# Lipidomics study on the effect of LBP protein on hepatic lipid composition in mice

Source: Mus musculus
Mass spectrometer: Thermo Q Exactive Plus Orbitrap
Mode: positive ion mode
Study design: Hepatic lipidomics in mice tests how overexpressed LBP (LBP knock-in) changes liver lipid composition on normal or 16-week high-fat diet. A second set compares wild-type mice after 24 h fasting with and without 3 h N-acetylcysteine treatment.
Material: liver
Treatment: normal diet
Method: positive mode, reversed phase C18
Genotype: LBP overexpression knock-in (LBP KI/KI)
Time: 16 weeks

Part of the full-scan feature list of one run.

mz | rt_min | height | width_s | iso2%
302.306 | 1.52 | 7.9e5 | 11 | -
576.413 | 1.52 | 8.4e4 | 11 | -
568.269 | 1.52 | 7.8e4 | 23 | -
623.319 | 1.54 | 1.2e5 | 19 | -
658.313 | 1.54 | 8.7e4 | 11 | -
468.311 | 1.56 | 5.3e5 | 11 | -
317.116 | 1.56 | 4.8e5 | 9 | -
296.260 | 1.56 | 4.1e5 | 15 | -
532.387 | 1.56 | 1.6e5 | 14 | -
278.249 | 1.56 | 1.5e5 | 27 | -
363.291 | 1.56 | 1.3e5 | 15 | -
506.267 | 1.56 | 1.1e5 | 9 | -
652.295 | 1.56 | 1.1e5 | 9 | -
490.292 | 1.56 | 8.5e4 | 8 | -
509.290 | 1.56 | 8.1e4 | 10 | -
335.220 | 1.56 | 6.6e4 | 31 | -
590.324 | 1.59 | 1.7e6 | 12 | 7
301.142 | 1.59 | 6.3e5 | 11 | -
488.361 | 1.59 | 3.3e5 | 11 | -
324.218 | 1.59 | 2.0e5 | 11 | -
318.242 | 1.59 | 2.0e5 | 15 | -
472.365 | 1.59 | 1.6e5 | 11 | -
329.234 | 1.59 | 1.3e5 | 332 | -
341.317 | 1.59 | 9.1e4 | 19 | -
492.311 | 1.59 | 6.7e4 | 16 | -
564.248 | 1.59 | 6.7e4 | 9 | -
532.282 | 1.61 | 7.5e5 | 11 | 9
444.334 | 1.61 | 3.8e5 | 9 | -
548.277 | 1.61 | 3.4e5 | 11 | -
400.307 | 1.61 | 2.6e5 | 11 | -
405.263 | 1.61 | 1.3e5 | 12 | -
516.392 | 1.61 | 1.3e5 | 15 | -
428.339 | 1.61 | 1.1e5 | 9 | -
634.313 | 1.61 | 1.0e5 | 9 | -
570.260 | 1.61 | 9.7e4 | 11 | -
392.315 | 1.61 | 9.2e4 | 14 | -
383.281 | 1.61 | 8.6e4 | 11 | -
465.263 | 1.61 | 8.2e4 | 7 | -
370.333 | 1.61 | 7.2e4 | 15 | -
449.289 | 1.61 | 6.5e4 | 7 | -
516.309 | 1.63 | 6.8e5 | 12 | -
628.295 | 1.63 | 9.5e4 | 13 | -
416.339 | 1.63 | 7.7e4 | 12 | -
554.290 | 1.65 | 1.5e5 | 12 | -
301.550 | 1.65 | 7.7e4 | 10 | -
356.280 | 1.68 | 1.3e5 | 12 | -
611.259 | 1.68 | 8.4e4 | 11 | -
540.245 | 1.68 | 7.4e4 | 11 | -
555.295 | 1.70 | 1.0e6 | 12 | -
316.322 | 1.70 | 8.4e5 | 15 | -
573.306 | 1.70 | 8.3e5 | 12 | 6
524.277 | 1.70 | 4.4e5 | 12 | -
570.358 | 1.70 | 4.2e5 | 11 | -
595.289 | 1.70 | 3.3e5 | 11 | -
604.296 | 1.70 | 1.9e5 | 14 | -
448.344 | 1.70 | 1.7e5 | 11 | -
332.949 | 1.70 | 9.7e4 | 38 | -
452.279 | 1.72 | 3.8e5 | 11 | -
339.291 | 1.72 | 2.1e5 | 18 | -
610.313 | 1.72 | 1.9e5 | 15 | -
546.259 | 1.72 | 1.5e5 | 12 | -
617.271 | 1.72 | 1.4e5 | 12 | -
758.573 | 1.74 | 1.8e5 | 10 | -
530.291 | 1.74 | 1.5e5 | 11 | -
424.344 | 1.74 | 1.4e5 | 12 | -
760.588 | 1.74 | 1.4e5 | 10 | -
782.572 | 1.74 | 1.0e5 | 11 | -
520.283 | 1.74 | 8.5e4 | 6 | -
394.331 | 1.74 | 7.9e4 | 15 | -
499.289 | 1.74 | 6.9e4 | 10 | -
581.311 | 1.77 | 2.6e5 | 14 | -
280.265 | 1.77 | 2.6e5 | 14 | -
320.257 | 1.77 | 2.4e5 | 11 | -
485.290 | 1.77 | 1.1e5 | 12 | -
354.338 | 1.77 | 8.5e4 | 23 | -
478.295 | 1.79 | 9.0e5 | 14 | -
599.322 | 1.79 | 2.7e5 | 12 | -
343.333 | 1.79 | 1.0e5 | 10 | -
516.428 | 1.79 | 6.6e4 | 49 | -
482.326 | 1.81 | 6.0e5 | 11 | -
298.275 | 1.81 | 2.3e5 | 14 | -
498.285 | 1.81 | 2.2e5 | 16 | -
584.315 | 1.81 | 1.6e5 | 8 | -
524.301 | 1.84 | 7.9e4 | 25 | -
324.291 | 1.84 | 7.6e4 | 15 | -
467.279 | 1.84 | 7.4e4 | 11 | -
318.317 | 1.86 | 1.1e5 | 12 | -
508.343 | 1.88 | 3.2e5 | 14 | -
282.280 | 1.90 | 2.1e5 | 18 | -
300.291 | 1.90 | 1.4e5 | 16 | -
304.249 | 1.90 | 8.0e4 | 15 | -
287.223 | 1.93 | 8.1e4 | 27 | -
227.165 | 1.95 | 7.4e4 | 46 | -
260.239 | 1.97 | 2.2e5 | 8 | -
374.364 | 1.97 | 1.5e5 | 11 | -
569.311 | 1.97 | 7.0e4 | 10 | -
330.338 | 2.00 | 4.5e5 | 11 | -
375.323 | 2.00 | 1.3e5 | 15 | -
610.375 | 2.00 | 1.3e5 | 14 | -
853.729 | 2.00 | 7.7e4 | 8 | -
